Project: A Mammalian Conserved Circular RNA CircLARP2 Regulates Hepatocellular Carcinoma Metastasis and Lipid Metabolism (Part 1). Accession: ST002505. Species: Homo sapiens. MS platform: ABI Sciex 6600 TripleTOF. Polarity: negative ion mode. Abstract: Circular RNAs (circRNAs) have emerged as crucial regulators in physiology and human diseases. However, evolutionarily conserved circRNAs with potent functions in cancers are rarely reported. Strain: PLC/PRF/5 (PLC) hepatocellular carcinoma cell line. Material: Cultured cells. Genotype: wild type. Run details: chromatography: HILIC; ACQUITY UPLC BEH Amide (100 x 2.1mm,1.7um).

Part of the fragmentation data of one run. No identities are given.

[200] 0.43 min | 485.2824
    277.1491 = 0.01
    325.1780 = 0.01
    326.1822 = 0.01
    339.2013 = 0.01
    469.2820 = 0.17
    470.2871 = 0.01
    483.7501 = 0.01
    485.2780 = 1.00

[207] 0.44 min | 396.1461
    61.9869 = 0.03
    183.0083 = 0.03
    311.1632 = 1.00
    312.1753 = 0.06
    325.1806 = 0.05
    339.1987 = 0.03

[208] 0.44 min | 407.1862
    183.0102 = 0.06
    183.0216 = 0.04
    311.1682 = 0.69
    312.1728 = 0.06
    324.1552 = 0.04
    324.1703 = 0.04
    325.1882 = 1.00
    326.1771 = 0.04
    349.2037 = 0.06
    397.2122 = 0.06

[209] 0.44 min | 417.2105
    59.0154 = 0.01
    93.0297 = 0.01
    100.9447 = 0.01
    289.0523 = 0.03
    290.0518 = 0.03
    311.1731 = 0.04
    325.1806 = 0.33
    326.1771 = 0.03
    339.2039 = 0.03
    417.2064 = 1.00

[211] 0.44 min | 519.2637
    96.9586 = 0.04
    128.0112 = 0.02
    311.1731 = 0.04
    339.2065 = 0.05
    417.2121 = 0.07
    441.2440 = 0.89
    442.2393 = 0.04
    442.2629 = 0.04
    459.3149 = 0.04
    519.2612 = 1.00

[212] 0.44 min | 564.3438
    41.9994 = 0.01
    564.3409 = 1.00

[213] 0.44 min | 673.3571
    325.1831 = 0.03
    564.3376 = 1.00
    565.3528 = 0.10
    673.3536 = 0.05

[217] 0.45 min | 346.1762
    42.0003 = 1.00
    59.0111 = 0.22
    79.9605 = 0.22
    93.0351 = 0.79
    128.0080 = 0.11
    142.0183 = 0.11
    197.0609 = 0.22
    205.1586 = 0.11
    266.0850 = 0.44
    346.1801 = 0.66

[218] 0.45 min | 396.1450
    61.9925 = 0.08
    96.9627 = 0.03
    311.1657 = 1.00
    312.1629 = 0.03
    339.1961 = 0.03
    346.1644 = 0.03

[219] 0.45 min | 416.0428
    93.0269 = 0.05
    156.9901 = 0.09
    249.0169 = 0.09
    277.0158 = 0.14
    311.1707 = 1.00
    312.1753 = 0.09
    339.2013 = 0.09
    352.0294 = 0.31
    352.0479 = 0.40
    397.2234 = 0.09

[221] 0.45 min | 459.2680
    68.9959 = 0.17
    80.9625 = 0.34
    96.9586 = 0.17
    265.1415 = 0.17
    311.1632 = 0.17
    339.2013 = 1.00
    339.2168 = 0.34
    340.2036 = 0.17
    421.2198 = 0.52
    421.2572 = 0.86

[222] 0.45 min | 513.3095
    96.9600 = 0.07
    101.0577 = 0.02
    127.0702 = 0.02
    311.1607 = 0.02
    339.1909 = 0.05
    425.3016 = 0.02
    459.2517 = 0.15
    459.3119 = 0.24
    460.2701 = 0.05
    513.3068 = 1.00

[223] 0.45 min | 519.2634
    59.0133 = 0.04
    311.1583 = 0.04
    325.1654 = 0.04
    378.1650 = 0.04
    433.1703 = 0.08
    459.2698 = 0.08
    459.3180 = 0.56
    513.3132 = 0.47
    517.6135 = 0.08
    519.2580 = 1.00

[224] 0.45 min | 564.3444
    41.9985 = 0.01
    564.3409 = 1.00

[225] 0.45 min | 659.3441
    564.3376 = 1.00
    565.3528 = 0.05

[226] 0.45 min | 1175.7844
    311.1607 = 0.08
    325.1907 = 0.10
    564.3409 = 1.00
    565.3127 = 0.06
    565.3361 = 0.08
    659.3349 = 0.11
    1175.7837 = 0.62

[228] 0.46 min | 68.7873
    68.9995 = 1.00

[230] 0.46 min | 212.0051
    61.9858 = 0.09
    79.9567 = 1.00
    80.9650 = 0.28
    95.9264 = 0.09
    96.9586 = 0.28
    104.0544 = 0.19
    116.0700 = 0.19
    126.9087 = 0.65
    132.0456 = 0.74

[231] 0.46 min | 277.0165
    80.9688 = 0.18
    93.0351 = 1.00
    126.9039 = 0.03
    197.0628 = 0.09
    205.1707 = 0.03
    277.0135 = 0.05

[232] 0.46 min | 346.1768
    41.9976 = 1.00
    79.9567 = 0.25
    93.0297 = 0.25
    154.9685 = 0.13
    194.9167 = 0.50
    197.0589 = 0.13
    248.9615 = 0.25
    264.3185 = 0.13
    266.0941 = 0.13
    277.0111 = 0.13

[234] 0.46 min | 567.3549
    41.9976 = 0.01
    202.9888 = 0.01
    346.1854 = 0.01
    471.7783 = 0.01
    473.2750 = 0.50
    474.2720 = 0.04
    485.2718 = 0.01
    565.6000 = 0.01
    567.3525 = 1.00

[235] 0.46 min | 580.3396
    346.1749 = 0.14
    347.1717 = 0.02
    359.1730 = 0.02
    362.1644 = 0.05
    473.2780 = 0.05
    523.2681 = 0.03
    524.2618 = 0.02
    524.2843 = 0.02
    567.3424 = 0.25
    580.3315 = 1.00

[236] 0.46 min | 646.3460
    210.0173 = 0.10
    311.1632 = 0.07
    312.1753 = 0.10
    346.1723 = 0.21
    428.1839 = 0.07
    473.2780 = 0.07
    564.3409 = 1.00
    567.3591 = 0.13
    580.3349 = 0.69
    646.3385 = 0.13

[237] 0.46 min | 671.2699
    59.0144 = 0.20
    311.1682 = 0.20
    323.1188 = 0.20
    325.1831 = 0.20
    564.3242 = 0.80
    564.3376 = 1.00
    580.3112 = 0.40
    580.3349 = 0.80
    646.3171 = 0.60
    646.3421 = 0.40

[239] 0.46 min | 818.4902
    564.3442 = 1.00
    671.2514 = 0.06
    695.3232 = 0.62
    696.2980 = 0.06
    696.3314 = 0.05

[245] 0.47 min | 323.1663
    68.9959 = 0.05
    80.9637 = 0.04
    112.9844 = 0.06
    183.0140 = 0.15
    184.0248 = 0.04
    228.8269 = 0.06
    228.8460 = 0.04
    265.1461 = 0.04
    311.1682 = 1.00
    323.1617 = 0.24

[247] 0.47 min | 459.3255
    112.9829 = 0.33
    196.9090 = 0.67
    290.8875 = 0.33
    290.8995 = 0.33
    311.1533 = 0.33
    311.1682 = 0.33
    323.1566 = 0.33
    325.1882 = 0.33
    339.2039 = 0.67
    404.2639 = 1.00

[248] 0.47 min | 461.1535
    68.9924 = 0.03
    98.9514 = 0.06
    112.9814 = 0.06
    112.9874 = 0.03
    126.8976 = 0.03
    325.1882 = 0.31
    367.1633 = 0.20
    367.1740 = 0.09
    459.2607 = 0.06
    459.3180 = 1.00

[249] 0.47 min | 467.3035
    61.9858 = 0.17
    79.9529 = 0.17
    96.9572 = 0.68
    98.9528 = 0.17
    112.9859 = 0.17
    154.9720 = 0.17
    325.1806 = 1.00
    367.1687 = 0.34
    459.3119 = 0.68
    461.3197 = 0.68

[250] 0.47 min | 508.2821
    42.0012 = 0.09
    59.0100 = 0.04
    96.9600 = 0.04
    146.9670 = 0.04
    223.0693 = 0.04
    232.1312 = 0.04
    297.1349 = 0.04
    297.1494 = 0.04
    467.3086 = 1.00
    468.2963 = 0.13

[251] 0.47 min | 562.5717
    231.1624 = 0.15
    467.3026 = 0.76
    482.3171 = 0.15
    483.1507 = 0.15
    508.2639 = 1.00
    508.2829 = 0.75
    508.3304 = 0.15
    509.2844 = 0.30

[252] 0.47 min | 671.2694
    467.2934 = 0.20
    508.2639 = 0.60
    563.2733 = 0.40
    563.3033 = 1.00
    563.3366 = 0.80
    669.1561 = 0.40

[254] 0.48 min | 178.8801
    57.9762 = 1.00
    114.9404 = 0.10
    178.8841 = 0.04

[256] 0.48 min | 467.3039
    79.9517 = 0.02
    92.9267 = 0.02
    96.9613 = 0.06
    112.9874 = 0.02
    116.9208 = 0.02
    183.0140 = 0.13
    184.0133 = 0.02
    296.2128 = 0.02
    297.1470 = 0.57
    467.3086 = 1.00

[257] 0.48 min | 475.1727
    96.9572 = 0.05
    112.9859 = 0.10
    297.1542 = 0.15
    297.1639 = 0.10
    311.1756 = 0.10
    339.1754 = 0.10
    339.2039 = 0.37
    340.2036 = 0.10
    460.3032 = 0.10
    467.2934 = 1.00

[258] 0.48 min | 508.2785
    41.9985 = 0.12
    42.0039 = 0.04
    116.9269 = 0.04
    217.0165 = 0.04
    297.1470 = 0.08
    339.2039 = 0.12
    467.2934 = 0.16
    475.2211 = 0.08
    475.3161 = 0.08
    508.2797 = 1.00

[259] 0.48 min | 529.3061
    96.9544 = 0.07
    196.0031 = 0.07
    311.1731 = 0.14
    317.1679 = 0.07
    393.1786 = 0.07
    467.3026 = 0.07
    467.3208 = 0.07
    475.2732 = 0.07
    508.2734 = 1.00
    509.2781 = 0.07

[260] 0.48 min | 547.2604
    112.9799 = 0.02
    196.0011 = 0.02
    311.1632 = 0.04
    311.1756 = 0.02
    326.1721 = 0.02
    465.2939 = 0.04
    467.2995 = 1.00
    468.3055 = 0.06
    508.2702 = 0.06
    529.2960 = 0.35

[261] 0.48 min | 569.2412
    61.9914 = 0.03
    96.9613 = 0.03
    311.1632 = 0.03
    449.2850 = 0.07
    467.3026 = 0.16
    468.2811 = 0.02
    468.2994 = 0.03
    529.2637 = 0.02
    529.2993 = 0.05
    569.2417 = 1.00

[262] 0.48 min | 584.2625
    112.9754 = 0.05
    119.9485 = 0.05
    159.0745 = 0.05
    204.9655 = 0.05
    236.0913 = 0.09
    248.9681 = 0.09
    325.1856 = 0.19
    467.2964 = 0.09
    467.3208 = 0.09
    569.2417 = 1.00

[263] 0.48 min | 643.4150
    112.9814 = 0.04
    325.1831 = 0.09
    435.3313 = 0.04
    529.3122 = 0.13
    569.2249 = 0.09
    569.2484 = 0.13
    584.4073 = 0.04
    643.4090 = 1.00

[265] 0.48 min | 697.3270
    59.0122 = 0.04
    146.9602 = 0.04
    347.2188 = 0.04
    437.2419 = 0.12
    437.2625 = 0.12
    643.4125 = 0.12
    655.3900 = 0.19
    655.4152 = 1.00
    656.4264 = 0.08
    697.3217 = 0.49

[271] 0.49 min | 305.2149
    59.0122 = 0.04
    61.9891 = 0.04
    79.9592 = 0.49
    80.9637 = 0.07
    96.9586 = 0.04
    100.9094 = 0.07
    158.9203 = 0.07
    305.2110 = 1.00

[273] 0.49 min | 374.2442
    373.0807 = 0.01
    374.2405 = 1.00

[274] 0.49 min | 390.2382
    374.2378 = 1.00
    390.2363 = 0.17

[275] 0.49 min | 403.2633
    68.9983 = 0.03
    112.9799 = 0.03
    196.9090 = 0.06
    196.9228 = 0.03
    290.8899 = 0.10
    297.1518 = 0.03
    309.8905 = 0.03
    374.2405 = 0.23
    390.2419 = 0.14
    403.2588 = 1.00

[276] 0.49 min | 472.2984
    59.0133 = 0.08
    68.9924 = 0.04
    135.9410 = 0.04
    213.9720 = 0.04
    367.1848 = 0.04
    369.0396 = 0.04
    374.2188 = 0.04
    374.2432 = 0.08
    403.2672 = 1.00
    472.2973 = 0.29

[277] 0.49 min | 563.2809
    42.0012 = 0.48
    59.0176 = 0.10
    85.0005 = 0.10
    346.1487 = 0.10
    346.1723 = 0.19
    374.2541 = 0.10
    403.2334 = 0.10
    403.2616 = 0.48
    472.2851 = 0.19
    473.2689 = 1.00

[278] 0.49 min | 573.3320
    563.2833 = 0.02
    563.3333 = 0.06
    564.3376 = 1.00

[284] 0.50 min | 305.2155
    61.9880 = 0.02
    79.9554 = 0.68
    80.9650 = 0.04
    84.9500 = 0.02
    96.9586 = 0.04
    147.0284 = 0.06
    181.1559 = 0.06
    225.1455 = 0.11
    277.0907 = 0.04
    305.2110 = 1.00

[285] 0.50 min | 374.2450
    305.2184 = 0.01
    374.2405 = 1.00

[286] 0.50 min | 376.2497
    374.2459 = 1.00
    376.2520 = 0.19

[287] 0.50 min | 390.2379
    59.0122 = 0.73
    60.0171 = 0.11
    61.9914 = 0.07
    175.0113 = 0.04
    283.2645 = 0.12
    305.2110 = 0.04
    305.2209 = 0.04
    374.2405 = 1.00
    376.2438 = 0.52
    390.2419 = 0.97

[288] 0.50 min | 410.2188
    59.0165 = 0.17
    283.2551 = 0.17
    305.2037 = 0.17
    325.1907 = 0.89
    326.1873 = 0.17
    353.0531 = 0.17
    353.1983 = 0.17
    374.2405 = 0.34
    376.2547 = 0.26
    390.2391 = 1.00

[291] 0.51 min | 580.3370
    346.1749 = 0.04
    359.1836 = 0.02
    374.2405 = 1.00
    375.2496 = 0.06
    580.3315 = 0.56

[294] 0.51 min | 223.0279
    59.0133 = 0.60
    74.9916 = 0.80
    79.9567 = 0.40
    96.9627 = 0.60
    125.9007 = 0.40
    128.0477 = 0.80
    129.0658 = 0.40
    130.0686 = 1.00
    149.0114 = 0.80
    223.0294 = 0.60

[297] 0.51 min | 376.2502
    44.9997 = 0.02
    59.0154 = 0.02
    79.9592 = 0.09
    96.9655 = 0.07
    148.0370 = 0.02
    164.0232 = 0.05
    247.1622 = 0.02
    283.2598 = 0.02
    291.1992 = 0.34
    376.2520 = 1.00

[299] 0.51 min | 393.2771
    59.0144 = 1.00
    61.9869 = 0.12
    96.9641 = 0.12
    112.9904 = 0.12
    132.9999 = 0.12
    255.2372 = 0.12
    311.1682 = 0.12
    311.2797 = 0.12
    319.2257 = 0.12
    332.1655 = 0.12

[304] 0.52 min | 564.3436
    41.9994 = 0.01
    374.2405 = 0.01
    564.3409 = 1.00

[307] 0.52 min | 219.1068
    68.9961 = 0.53
    79.9556 = 0.46
    80.9652 = 0.09
    82.9560 = 1.00
    112.9862 = 0.09
    119.9888 = 0.67
    121.0006 = 0.06
    124.0005 = 0.06
    124.9411 = 0.16
    219.1106 = 0.44

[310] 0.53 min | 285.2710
    283.2627 = 1.00
    285.2717 = 0.12

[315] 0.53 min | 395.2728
    45.9912 = 0.36
    59.0134 = 1.00
    61.9893 = 0.36
    95.9514 = 0.36
    96.9630 = 0.36
    112.9802 = 0.36
    277.1824 = 0.73
    311.1713 = 0.73
    311.2977 = 0.55
    393.2295 = 0.55

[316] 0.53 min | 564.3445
    41.9995 = 0.01
    564.3419 = 1.00

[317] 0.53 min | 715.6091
    91.0402 = 0.05
    283.2651 = 1.00
    284.2639 = 0.03
    564.3386 = 0.96
    565.3438 = 0.08

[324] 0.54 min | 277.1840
    79.9569 = 1.00
    80.9652 = 0.24
    81.9557 = 0.03
    93.0367 = 0.31
    175.0786 = 0.03
    197.0613 = 0.08
    233.1904 = 0.11
    237.2202 = 0.05
    255.2310 = 0.66
    277.1871 = 0.69

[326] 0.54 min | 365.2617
    59.0145 = 0.06
    96.9602 = 0.04
    183.0068 = 0.20
    184.0194 = 0.06
    283.2651 = 0.76
    311.1663 = 1.00
    311.3002 = 0.15

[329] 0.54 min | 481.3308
    232.1916 = 0.02
    371.0513 = 0.09
    373.0407 = 0.02
    373.0705 = 0.02
    408.2978 = 0.42
    409.3091 = 1.00
    410.3218 = 0.06
    424.2627 = 0.02
    425.2763 = 0.02

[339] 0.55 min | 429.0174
    93.0323 = 0.04
    100.9319 = 0.03
    157.0005 = 0.06
    271.0748 = 0.16
    272.0844 = 0.14
    277.0179 = 0.03
    337.3170 = 0.04
    353.3380 = 0.04
    371.0557 = 1.00
    375.0234 = 0.09

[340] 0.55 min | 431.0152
    59.0132 = 0.18
    93.0323 = 0.03
    156.9970 = 0.06
    271.0702 = 0.14
    272.0867 = 0.06
    371.0530 = 1.00
    372.0579 = 0.06
    373.0532 = 0.15
    375.0316 = 0.06
    429.0825 = 0.04

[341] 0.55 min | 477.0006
    156.9953 = 0.02
    371.0557 = 1.00
    372.0524 = 0.05

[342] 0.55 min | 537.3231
    96.9571 = 0.05
    371.0530 = 1.00
    392.2760 = 0.10
    408.2200 = 0.08
    436.2578 = 0.10
    437.2709 = 0.08
    449.3383 = 0.20
    480.2421 = 0.15
    493.3307 = 0.23
    509.3252 = 0.08

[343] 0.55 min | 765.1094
    371.0584 = 1.00
    372.0551 = 0.04
    765.1069 = 0.59

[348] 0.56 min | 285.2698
    283.2643 = 1.00
    285.2685 = 0.13

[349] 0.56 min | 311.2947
    155.1013 = 0.05
    183.0081 = 0.55
    184.0265 = 0.08
    197.0272 = 0.05
    223.2055 = 0.11
    223.2202 = 0.08
    269.2203 = 0.06
    283.2643 = 0.25
    285.2685 = 0.49
    311.2918 = 1.00

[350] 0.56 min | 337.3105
    79.9591 = 0.04
    80.9637 = 0.04
    94.9846 = 0.04
    96.9626 = 0.02
    183.0081 = 0.04
    205.1584 = 0.02
    255.2280 = 0.13
    311.1654 = 0.25
    311.3018 = 0.20
    337.3067 = 1.00

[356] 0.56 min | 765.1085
    221.1509 = 0.04
    255.2302 = 0.05
    261.1501 = 0.05
    283.2619 = 0.05
    293.1732 = 1.00
    294.1773 = 0.04
    371.0611 = 0.76
    407.2496 = 0.05
    483.2707 = 0.05
    765.1030 = 0.41

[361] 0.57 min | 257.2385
    237.2154 = 0.02
    255.2350 = 1.00
    257.2368 = 0.14

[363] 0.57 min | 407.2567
    68.9959 = 0.09
    78.9572 = 0.40
    110.9845 = 0.63
    112.9844 = 0.15
    167.0114 = 1.00
    239.2345 = 0.55
    307.2716 = 0.03
    375.2252 = 0.06
    407.2556 = 0.83

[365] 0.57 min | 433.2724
    59.0165 = 0.19
    78.9584 = 0.30
    110.9889 = 0.38
    167.0114 = 1.00
    265.2559 = 0.45
    281.2509 = 0.08
    374.2459 = 0.10
    407.2528 = 0.13
    415.3143 = 0.39
    433.2727 = 0.75

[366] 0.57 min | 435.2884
    78.9572 = 0.16
    110.9889 = 0.29
    167.0150 = 0.29
    255.2282 = 0.04
    265.2559 = 0.04
    267.2667 = 0.14
    403.2588 = 0.06
    415.3057 = 0.04
    433.2815 = 0.06
    435.2844 = 1.00

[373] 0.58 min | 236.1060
    63.9616 = 0.14
    68.9971 = 0.22
    79.9567 = 0.14
    112.9829 = 0.08
    116.0533 = 0.11
    148.0524 = 0.14
    177.0901 = 1.00
    192.1157 = 0.38
    217.0827 = 0.11
    218.0921 = 0.11

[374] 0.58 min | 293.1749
    71.0133 = 0.05
    177.0920 = 0.08
    192.1157 = 0.10
    205.1264 = 0.04
    218.0901 = 0.02
    220.1471 = 0.58
    221.1532 = 1.00
    236.1021 = 0.38

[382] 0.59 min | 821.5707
    61.9880 = 1.00
    281.2556 = 0.07
    744.5433 = 0.74
    745.5597 = 0.08
    747.5638 = 0.07
    770.5586 = 0.03
    771.5652 = 0.04
    818.5858 = 0.09
    819.5388 = 0.02
    821.5634 = 0.47

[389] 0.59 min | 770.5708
    281.2482 = 0.46
    282.2530 = 0.05
    283.2430 = 0.04
    327.2283 = 0.15
    436.2842 = 0.03
    506.3171 = 0.03
    744.5618 = 0.04
    746.5147 = 0.36
    747.5209 = 0.06
    770.5618 = 1.00

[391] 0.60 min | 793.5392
    61.9880 = 1.00
    253.2139 = 0.10
    255.2325 = 0.04
    716.5198 = 0.79
    717.5319 = 0.06
    719.5319 = 0.08
    770.5462 = 0.05
    770.5696 = 0.05
    790.5353 = 0.23
    793.5289 = 0.52

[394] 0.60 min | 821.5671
    61.9880 = 1.00
    255.2302 = 0.04
    281.2459 = 0.09
    742.5311 = 0.02
    744.5465 = 0.92
    745.5552 = 0.08
    747.5709 = 0.06
    818.5891 = 0.10
    821.5667 = 0.48

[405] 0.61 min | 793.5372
    61.9880 = 1.00
    253.2206 = 0.08
    255.2347 = 0.05
    716.5160 = 0.80
    717.5206 = 0.11
    719.5394 = 0.11
    731.4879 = 0.03
    766.5223 = 0.04
    790.5353 = 0.23
    793.5289 = 0.36

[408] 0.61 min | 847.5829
    61.9880 = 1.00
    281.2459 = 0.08
    742.5311 = 0.10
    746.4993 = 0.03
    770.5579 = 0.74
    771.5646 = 0.11
    773.5720 = 0.13
    844.5370 = 0.03
    844.6023 = 0.11
    847.5859 = 0.52

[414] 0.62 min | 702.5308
    227.2015 = 0.30
    241.2118 = 0.14
    253.2185 = 0.58
    254.2212 = 0.08
    255.2303 = 0.19
    267.2344 = 0.11
    281.2507 = 0.16
    282.2413 = 0.08
    690.4960 = 0.47
    702.5295 = 1.00

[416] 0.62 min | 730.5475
    241.2118 = 0.04
    253.2162 = 0.09
    255.2303 = 0.14
    267.2344 = 0.11
    281.2460 = 0.32
    282.2531 = 0.04
    301.2227 = 0.06
    702.5295 = 0.06
    720.4899 = 0.12
    730.5574 = 1.00

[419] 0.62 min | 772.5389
    281.2437 = 0.37
    282.2508 = 0.15
    283.2431 = 0.16
    327.2336 = 1.00
    462.2918 = 0.11
    688.4926 = 0.49
    688.5184 = 0.28
    688.5626 = 0.13
    762.5015 = 0.40
    763.5029 = 0.11

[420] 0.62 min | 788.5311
    253.2140 = 0.14
    281.2437 = 0.58
    283.2620 = 0.14
    327.2259 = 1.00
    478.2952 = 0.19
    688.4999 = 0.14
    714.4942 = 0.95
    715.4937 = 0.14
    772.5371 = 0.74
    772.5723 = 1.00

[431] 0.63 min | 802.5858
    255.2326 = 0.19
    281.2484 = 0.29
    685.5094 = 0.19
    728.5042 = 0.35
    728.5459 = 1.00
    758.4987 = 0.19
    758.5297 = 0.36
    758.5761 = 0.40
    758.5993 = 0.19
    802.5756 = 0.39

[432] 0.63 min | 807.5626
    61.9869 = 1.00
    281.2413 = 0.05
    685.5241 = 0.05
    728.5459 = 0.32
    729.5551 = 0.05
    730.5688 = 0.07
    758.5684 = 0.10
    802.5040 = 0.07
    802.5796 = 0.10
    807.5672 = 0.14

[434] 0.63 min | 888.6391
    61.9913 = 0.06
    110.9741 = 0.06
    129.0562 = 1.00
    716.5126 = 0.44
    744.5392 = 0.15
    768.5430 = 0.30
    768.5664 = 0.50
    842.5255 = 0.09
    842.5743 = 0.09
    888.6277 = 0.83

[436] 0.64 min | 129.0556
    83.0505 = 1.00

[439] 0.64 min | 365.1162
    59.0122 = 0.13
    61.9902 = 0.13
    109.0801 = 0.18
    114.0383 = 0.43
    137.0688 = 0.22
    149.0628 = 0.18
    169.0951 = 1.00
    174.0553 = 0.25
    255.1114 = 0.97
    283.2597 = 0.66

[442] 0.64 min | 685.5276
    59.0122 = 0.08
    61.9869 = 0.02
    78.9634 = 0.03
    253.2185 = 0.03
    255.2304 = 0.02
    281.2390 = 0.02
    683.3699 = 0.02
    685.5204 = 1.00

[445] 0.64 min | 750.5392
    61.9891 = 0.61
    303.2356 = 0.23
    327.2259 = 0.17
    673.5320 = 0.65
    676.4745 = 0.15
    676.5256 = 0.16
    687.5344 = 1.00
    688.5627 = 0.15
    747.4944 = 0.49
    748.5128 = 0.15

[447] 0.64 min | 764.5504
    61.9891 = 0.62
    303.2307 = 0.04
    687.5380 = 0.92
    688.5405 = 0.08
    690.5071 = 0.09
    761.5512 = 0.02
    764.5438 = 1.00

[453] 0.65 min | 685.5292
    59.0122 = 0.03
    78.9572 = 0.02
    78.9659 = 0.01
    82.9519 = 0.01
    168.0425 = 0.03
    168.0516 = 0.01
    253.2230 = 0.02
    255.2236 = 0.01
    283.2621 = 0.04
    685.5242 = 1.00

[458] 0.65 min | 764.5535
    61.9902 = 0.69
    303.2307 = 0.03
    687.5417 = 1.00
    688.5553 = 0.08
    690.5071 = 0.08
    690.5552 = 0.05
    764.5516 = 0.92

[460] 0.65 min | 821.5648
    61.9902 = 1.00
    281.2531 = 0.08
    687.5344 = 0.07
    690.5109 = 0.04
    744.5430 = 0.92
    745.5402 = 0.17
    747.5558 = 0.05
    764.5399 = 0.09
    818.5774 = 0.16
    821.5631 = 0.65

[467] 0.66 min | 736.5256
    61.9913 = 1.00
    253.2117 = 0.45
    255.2326 = 0.15
    281.2484 = 0.25
    659.5078 = 0.63
    660.5041 = 0.15
    662.4882 = 0.19
    687.5342 = 0.35
    716.5200 = 0.93
    736.5170 = 0.79

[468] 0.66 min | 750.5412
    61.9880 = 0.80
    303.2306 = 0.24
    305.2477 = 0.13
    659.5186 = 0.27
    673.5174 = 0.35
    676.5366 = 0.16
    687.5306 = 0.27
    716.5351 = 0.21
    736.5132 = 0.34
    750.5361 = 1.00

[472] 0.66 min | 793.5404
    61.9902 = 1.00
    253.2185 = 0.05
    716.5087 = 0.41
    717.5134 = 0.04
    719.5284 = 0.04
    743.5234 = 0.04
    744.5276 = 0.05
    770.5738 = 0.06
    790.5475 = 0.09
    793.5410 = 0.30

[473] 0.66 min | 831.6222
    61.9880 = 0.15
    129.0546 = 0.65
    687.5342 = 0.52
    716.5087 = 0.19
    743.5350 = 0.15
    744.5583 = 0.19
    757.5663 = 0.21
    757.5818 = 0.11
    793.5212 = 0.38
    831.6100 = 1.00

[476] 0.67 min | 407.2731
    59.0111 = 0.10
    61.9858 = 0.10
    68.9947 = 0.19
    79.9516 = 0.10
    110.9903 = 0.19
    112.9828 = 0.19
    129.0529 = 1.00
    239.2322 = 0.29
    255.2326 = 0.19
    407.2696 = 0.19

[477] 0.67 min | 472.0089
    93.0377 = 0.03
    129.0593 = 0.09
    132.9918 = 0.03
    157.0006 = 0.06
    371.0234 = 0.06
    371.0613 = 1.00
    372.0417 = 0.03
    372.0716 = 0.03

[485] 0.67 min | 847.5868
    61.9913 = 0.91
    281.2484 = 0.12
    699.4714 = 0.12
    742.5161 = 0.12
    742.5391 = 0.12
    770.5582 = 1.00
    771.5414 = 0.12
    771.5649 = 0.18
    844.5618 = 0.25
    844.6067 = 0.18

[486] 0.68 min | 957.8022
    659.5078 = 0.10
    687.5306 = 1.00
    688.5515 = 0.10
    770.5582 = 0.10
    770.5777 = 0.10
    844.5986 = 0.10
    847.5249 = 0.15
    847.5945 = 0.57
    848.5602 = 0.10
    957.8100 = 0.43

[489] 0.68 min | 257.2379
    255.2325 = 1.00

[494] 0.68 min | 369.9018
    61.9869 = 0.27
    79.9541 = 0.13
    93.0350 = 0.67
    114.9418 = 0.27
    155.9793 = 0.27
    156.9971 = 1.00
    255.2168 = 0.13
    284.2655 = 0.27
    337.3016 = 0.13
    353.0449 = 0.13

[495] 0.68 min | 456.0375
    156.9971 = 0.06
    371.0558 = 1.00
    372.0552 = 0.05
    372.0742 = 0.03

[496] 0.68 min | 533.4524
    96.9585 = 0.05
    156.9971 = 0.08
    227.1972 = 0.03
    255.2280 = 0.94
    256.2279 = 0.03
    277.0133 = 0.03
    283.2549 = 0.03
    371.0558 = 1.00
    372.0633 = 0.08
    533.4481 = 0.54

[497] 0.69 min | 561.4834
    61.9902 = 0.07
    157.1203 = 0.07
    255.2325 = 1.00
    283.2643 = 0.43
    284.2679 = 0.07
    371.0585 = 0.10
    533.4415 = 0.48
    534.4644 = 0.03
    561.4768 = 0.76

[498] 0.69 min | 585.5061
    61.9869 = 0.03
    227.2057 = 0.15
    255.2325 = 1.00
    256.2302 = 0.03
    279.2301 = 0.03
    283.2596 = 0.17
    309.1709 = 0.03
    533.4254 = 0.03
    561.4734 = 0.36
    562.4794 = 0.06

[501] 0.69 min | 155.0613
    59.0176 = 1.00
    76.9745 = 0.07
    94.9900 = 0.03
    96.9626 = 0.07
    155.0576 = 0.07
